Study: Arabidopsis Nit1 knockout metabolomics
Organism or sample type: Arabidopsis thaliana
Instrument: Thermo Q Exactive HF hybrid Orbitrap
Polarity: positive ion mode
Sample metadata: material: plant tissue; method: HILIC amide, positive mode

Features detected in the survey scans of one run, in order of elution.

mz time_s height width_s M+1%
431.262 557 1.2e6 2 -
111.055 557 1.2e6 2 -
74.024 558 2.3e6 5 -
89.107 558 7.2e6 6 -
165.074 558 4.4e6 4 -
347.140 558 4.1e6 4 12
74.060 558 3.9e6 6 -
157.074 558 2.5e6 6 -
165.071 558 1.4e6 4 -
295.060 559 2.1e6 3 -
111.055 559 1.7e6 4 -
72.081 559 7.0e6 2 -
204.087 559 1.5e6 6 -
205.082 560 6.4e6 3 8
277.103 560 1.9e6 3 -
102.057 560 2.7e6 2 -
102.060 560 1.2e6 3 -
100.076 561 6.9e6 9 -
170.093 561 7.1e6 3 7
156.085 561 1.6e6 4 -
309.130 561 1.3e6 2 -
277.151 562 3.9e6 2 -
307.198 562 3.3e6 2 -
343.124 562 3.0e6 2 -
191.139 562 2.6e6 2 -
248.197 562 1.9e6 3 -
262.213 562 1.1e6 2 -
72.081 562 8.1e6 7 -
177.986 563 4.4e6 4 -
174.482 563 3.4e6 3 -
175.759 563 3.1e6 2 -
871.566 563 1.1e6 2 -
172.323 563 4.2e6 2 -
359.189 563 2.2e6 11 -
60.056 563 1.3e6 4 -
70.065 563 5.1e6 6 -
697.455 563 4.7e6 2 39
177.983 563 3.5e6 4 -
87.306 563 2.3e6 4 -
157.108 563 2.2e6 6 -
87.307 563 1.5e6 4 -
87.079 563 1.4e6 2 -
74.024 563 1.3e6 4 -
174.485 564 4.0e6 3 -
175.756 564 4.0e6 3 -
73.064 564 1.1e6 3 -
197.101 564 1.2e6 8 -
205.130 564 1.2e6 4 -
284.080 564 1.2e6 2 -
172.320 565 3.2e6 4 -
114.103 565 2.5e6 13 -
113.071 565 1.3e6 8 -
175.139 566 1.4e6 9 -
191.066 566 1.3e6 2 -
184.070 566 1.1e6 2 -
218.150 566 2.0e6 4 -
109.029 567 4.8e6 3 7
175.079 567 2.8e6 4 -
112.087 567 1.6e6 12 -
243.027 567 2.5e6 3 -
325.113 567 2.4e6 2 -
97.029 567 1.9e6 2 -
145.050 567 1.6e6 3 -
127.039 567 1.3e6 3 -
163.060 567 1.3e6 2 -
130.086 568 3.3e6 1 -
85.029 568 1.8e6 3 -
343.124 568 1.6e6 3 -
221.150 568 5.3e6 5 -
350.229 568 5.0e6 3 -
132.133 568 1.7e6 10 -
84.081 569 4.6e6 1 -
244.093 569 1.5e6 2 -
275.053 569 1.2e6 2 -
355.155 570 6.0e6 3 14
351.213 570 5.0e6 5 -
276.119 570 4.8e6 3 11
110.071 570 2.0e6 14 -
175.161 570 1.9e6 3 -
246.181 570 1.5e6 3 -
307.162 570 1.1e6 6 -
304.223 570 6.1e6 3 15
129.102 570 3.6e6 3 -
203.151 570 1.7e6 3 -
284.080 570 1.5e6 3 -
297.006 570 1.1e6 3 -
786.165 570 1.1e6 3 -
189.135 571 1.1e6 9 -
175.143 571 1.1e6 2 -
412.276 571 1.9e6 5 -
393.235 572 6.8e6 3 16
203.103 572 2.8e6 3 -
318.203 572 1.7e6 3 -
98.060 572 1.1e6 11 -
134.094 573 2.1e6 3 -
97.076 573 1.1e6 4 -
411.272 573 8.3e6 5 -
273.120 573 2.5e6 4 7
260.053 573 2.2e6 2 -
293.234 573 1.5e6 6 -
147.067 573 1.5e6 159 -
409.230 573 1.3e6 3 -
146.165 575 4.3e6 13 -
98.984 575 1.2e6 5 -
264.192 575 2.4e6 3 -
100.076 575 7.0e6 2 -
88.076 575 5.0e6 4 -
118.086 575 2.7e6 13 -
204.135 576 5.6e6 3 9
88.076 576 4.7e6 2 -
73.294 577 2.6e6 6 -
262.104 577 2.3e6 4 10
424.102 577 2.0e6 2 19
74.097 577 1.9e6 17 -
73.295 577 1.5e6 6 -
476.249 577 1.1e6 4 21
264.108 577 1.1e6 9 -
435.137 577 1.1e6 2 -
100.076 578 7.3e6 17 -
175.144 578 2.0e6 6 -
138.089 578 1.4e6 5 -
304.187 579 8.2e6 3 13
119.082 579 3.4e6 6 3
118.086 579 2.9e6 2 -
343.124 579 2.5e6 3 11
118.065 579 1.5e6 2 -
72.081 579 1.5e6 5 -
319.134 579 1.3e6 9 -
286.140 580 1.8e6 3 19
302.117 580 1.4e6 4 -
160.079 580 1.3e6 173 -
365.106 580 1.2e6 3 -
421.122 581 1.9e6 2 20
279.155 581 1.5e6 4 13
136.062 581 1.2e6 3 -
123.055 582 4.7e6 3 8
332.562 582 4.0e6 3 20
471.183 582 2.2e6 5 24
248.088 582 1.7e6 2 -
203.103 582 1.6e6 5 -
258.110 582 1.1e6 23 -
102.055 582 5.8e6 3 -
74.097 583 1.8e6 3 -
261.037 583 6.8e6 4 7
243.027 583 6.3e6 3 8
207.006 583 2.6e6 4 8
225.016 584 8.8e6 4 7
278.064 584 7.4e6 3 7
127.039 584 6.0e6 4 7
98.984 584 4.4e6 3 -
332.146 584 2.3e6 2 13
248.124 584 2.1e6 3 -
521.067 584 2.0e6 3 14
455.151 584 1.1e6 3 -
277.140 584 8.9e6 3 11
293.117 584 4.1e6 3 10
98.984 584 3.9e6 3 -
502.117 584 3.9e6 2 19
231.098 584 1.1e6 3 -
374.130 585 5.1e6 6 14
84.045 585 2.7e6 3 -
301.224 585 1.9e6 6 -
285.120 585 1.9e6 3 14
265.140 585 1.7e6 8 -
276.156 585 1.2e6 5 15
344.146 585 1.1e6 2 -
88.076 586 5.4e6 14 -
100.076 586 7.4e6 5 -
130.050 587 8.7e6 9 -
309.130 587 4.7e6 9 13
177.087 587 1.1e6 4 -
489.115 587 1.1e6 2 -
118.086 587 3.4e6 2 8
146.081 587 1.5e6 26 7
314.135 588 1.1e6 3 7
131.129 589 3.0e6 2 -
116.071 589 2.9e6 4 -
309.166 589 1.7e6 4 -
279.155 589 1.6e6 3 -
246.218 589 4.6e6 2 13
295.150 589 4.0e6 2 10
662.214 589 2.3e6 4 28
207.098 589 2.1e6 3 -
133.028 590 2.9e6 1 -
262.140 591 2.7e6 2 9
138.055 591 9.6e6 3 7
133.028 591 3.9e6 4 -
168.066 591 2.9e6 3 7
290.146 591 2.1e6 3 13
251.160 592 2.7e6 3 -
608.089 592 1.2e6 3 21
126.055 592 1.1e6 4 -
144.066 593 2.9e6 4 8
84.045 593 2.5e6 2 -
96.044 593 1.1e6 4 -
187.000 593 2.6e6 8 4
298.188 593 2.3e6 3 13
210.061 593 1.8e6 8 9
102.055 593 2.6e6 6 -
133.061 593 2.3e6 22 4
